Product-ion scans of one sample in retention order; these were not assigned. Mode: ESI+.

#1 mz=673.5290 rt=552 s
# m/z (Th),intensity
638.6166,1.00
362.3561,0.50
358.3368,0.12
621.3137,0.05
621.6255,0.03

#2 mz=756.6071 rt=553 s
# m/z (Th),intensity
756.6096,1.00
681.6271,0.77
696.5884,0.28
717.7034,0.17
355.2541,0.13
745.7396,0.11
640.6310,0.04
337.2408,0.04
373.2619,0.03
745.5991,0.02

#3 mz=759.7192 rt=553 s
# m/z (Th),intensity
756.6067,1.00
681.6225,0.48
696.5878,0.36
355.2527,0.23
640.6353,0.09
717.6995,0.07
745.7405,0.06
373.2629,0.06
759.7209,0.05
102.0924,0.03
337.2409,0.03
102.1278,0.03

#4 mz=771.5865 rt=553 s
# m/z (Th),intensity
756.6055,1.00
681.6254,0.45
696.5887,0.29
771.5853,0.28
640.6335,0.18
759.6008,0.16
355.2540,0.14
759.7260,0.11
717.7014,0.09
711.5632,0.06
745.7236,0.04
360.3508,0.03
373.2628,0.03
431.2845,0.03
370.2287,0.02
184.0730,0.02

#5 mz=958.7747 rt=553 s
# m/z (Th),intensity
680.6210,1.00
958.7747,0.40
301.1407,0.33
756.6099,0.14
771.5831,0.07
681.6226,0.06
696.5818,0.05
640.6277,0.04

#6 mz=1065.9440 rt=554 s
# m/z (Th),intensity
391.2854,1.00
680.6233,0.94
640.6299,0.58
1065.9423,0.36
675.6674,0.34
958.7759,0.28
301.1411,0.18
149.0230,0.10
756.6046,0.06
279.1588,0.05
360.3522,0.04
771.5855,0.03
167.0334,0.03
681.6216,0.02

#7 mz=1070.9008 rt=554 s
# m/z (Th),intensity
680.6231,1.00
413.2670,0.92
1070.8987,0.82
640.6304,0.44
391.2850,0.41
1065.9365,0.26
675.6636,0.19
958.7763,0.06
279.1603,0.03
149.0234,0.02
360.3510,0.02

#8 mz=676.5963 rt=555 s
# m/z (Th),intensity
641.6323,1.00
361.3561,0.36
360.3524,0.33
643.2933,0.11
640.6305,0.10
659.6444,0.07
643.0946,0.07
643.4844,0.06
643.6747,0.06
642.6945,0.04
639.5930,0.04
642.9255,0.02

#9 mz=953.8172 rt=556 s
# m/z (Th),intensity
641.6323,1.00
640.6280,0.70
279.1584,0.23
675.6660,0.23
360.3506,0.21
361.3556,0.16
205.0854,0.05
149.0228,0.03

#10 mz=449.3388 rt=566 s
# m/z (Th),intensity
413.2655,1.00
301.1399,0.83
59.0626,0.62
449.3367,0.22

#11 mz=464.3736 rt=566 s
# m/z (Th),intensity
413.2655,1.00
301.1389,0.84
449.3376,0.40
74.0973,0.16

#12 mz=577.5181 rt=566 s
# m/z (Th),intensity
478.3878,1.00
577.5170,0.71
413.2650,0.46
197.0795,0.23
301.1399,0.23
449.3372,0.17
464.3682,0.06
149.1328,0.02
135.1163,0.02
478.4565,0.02

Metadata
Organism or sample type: Mus musculus
Sample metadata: time: 1 year old; material: retinal tissue; sex: female; genotype: ABCA1/ABCG1 double knockout, macrophage specific (LysM Cre); method: QTOF positive mode
Study: Metabolomics Workbench ST000681 - GNPS - Retinal tissue knockout to study efflux of cholesterol (AGCA1/G1 double KO - TY and LysM cre)
Repository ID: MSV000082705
